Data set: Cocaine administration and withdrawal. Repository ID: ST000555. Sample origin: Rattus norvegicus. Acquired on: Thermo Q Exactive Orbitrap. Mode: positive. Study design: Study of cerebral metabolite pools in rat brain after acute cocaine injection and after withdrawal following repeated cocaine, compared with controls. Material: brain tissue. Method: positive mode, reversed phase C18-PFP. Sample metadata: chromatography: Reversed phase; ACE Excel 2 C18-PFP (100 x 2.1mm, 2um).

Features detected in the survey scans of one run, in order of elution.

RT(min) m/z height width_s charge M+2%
3.01 92.5 2.9e4 4 - -
3.01 985.9 2.8e4 2 - -
3.01 804.5 2.7e4 2 - -
3.01 941.4 2.7e4 7 - -
3.02 906.8 7.0e4 5 1 -
3.02 769.5 6.8e4 4 - -
3.02 704.8 4.5e4 2 - -
3.02 912.4 3.6e4 4 - -
3.02 624.7 3.4e4 5 - -
3.02 681.2 3.3e4 3 - -
3.02 503.3 3.3e4 3 - -
3.02 714.4 3.1e4 4 - -
3.02 208.1 2.9e4 9 - -
3.02 690.1 2.8e4 3 - -
3.03 641.7 1.1e5 4 - -
3.03 744.5 1.0e5 5 - -
3.03 897.4 9.1e4 4 1 -
3.03 708.1 6.8e4 3 - -
3.03 769.1 6.4e4 3 - -
3.03 778.0 6.3e4 4 - -
3.03 211.2 6.0e4 7 - -
3.03 666.3 6.0e4 3 - -
3.03 614.2 5.1e4 2 1 -
3.03 639.1 5.0e4 2 - -
3.03 808.6 4.0e4 5 - -
3.03 547.5 3.9e4 3 - -
3.03 758.6 3.5e4 6 - -
3.03 576.5 3.5e4 4 - -
3.03 715.5 3.3e4 4 - -
3.03 575.8 2.9e4 6 - -
3.03 943.2 2.8e4 4 - -
3.03 753.7 1.1e5 2 - -
3.03 811.9 6.8e4 4 - -
3.03 777.6 6.6e4 4 - -
3.03 799.5 6.3e4 4 - -
3.03 789.6 5.9e4 5 1 -
3.03 938.8 5.1e4 2 - -
3.03 358.2 4.3e4 2 - -
3.03 627.7 4.1e4 7 - -
3.03 635.9 3.9e4 2 - -
3.03 946.2 3.8e4 3 - -
3.03 630.1 3.6e4 4 - -
3.03 998.4 3.5e4 5 - -
3.03 688.1 3.1e4 6 - -
3.03 976.6 2.9e4 4 - -
3.03 834.5 2.8e4 3 - -
3.04 707.7 9.5e4 2 - -
3.04 548.4 9.2e4 4 - -
3.04 854.9 8.3e4 7 - -
3.04 806.0 5.4e4 4 1 -
3.04 660.9 4.6e4 2 - -
3.04 958.2 4.5e4 4 - -
3.04 983.8 4.0e4 5 - -
3.04 702.9 3.9e4 4 - -
3.04 999.5 3.6e4 5 - -
3.04 701.8 3.4e4 4 - -
3.04 995.9 3.3e4 3 - -
3.04 566.4 3.2e4 3 - -
3.04 964.6 3.0e4 3 - -
3.05 719.7 1.2e5 3 - -
3.05 718.7 1.1e5 3 - -
3.05 972.1 7.9e4 2 - -
3.05 780.4 6.0e4 4 - -
3.05 784.6 5.9e4 3 - -
3.05 782.1 4.7e4 5 1 -
3.05 332.2 4.5e4 2 - -
3.05 697.0 4.2e4 2 - -
3.05 957.7 4.2e4 3 - -
3.05 982.9 3.5e4 3 - -
3.05 773.0 3.4e4 4 - -
3.05 900.1 3.2e4 2 1 -
3.05 861.3 2.8e4 3 - -
3.05 111.2 2.7e4 6 - -
3.05 719.1 1.1e5 3 - -
3.05 788.5 8.0e4 4 - -
3.05 776.3 7.9e4 3 - -
3.05 720.1 7.9e4 4 - -
3.05 778.8 5.1e4 2 - -
3.05 867.2 4.6e4 2 1 -
3.05 634.7 4.4e4 3 - -
3.05 550.2 4.3e4 2 - -
3.05 739.5 3.7e4 3 - -
3.05 232.2 3.7e4 2 - -
3.05 970.1 3.6e4 7 - -
3.05 815.9 3.0e4 2 - -
3.05 797.1 3.0e4 2 - -
3.06 578.7 9.0e4 3 - -
3.06 749.7 6.5e4 3 1 -
3.06 730.9 5.5e4 5 - -
3.06 747.1 5.5e4 2 - -
3.06 821.5 4.5e4 5 - -
3.06 600.3 4.1e4 6 - -
3.06 459.3 4.0e4 2 - -
3.06 792.7 3.8e4 2 - -
3.06 233.3 3.1e4 1 - -
3.07 795.2 9.5e4 4 - -
3.07 818.8 4.6e4 9 - -
3.07 825.9 4.3e4 9 - -
3.07 481.4 3.9e4 3 - -
3.07 955.0 2.9e4 4 - -
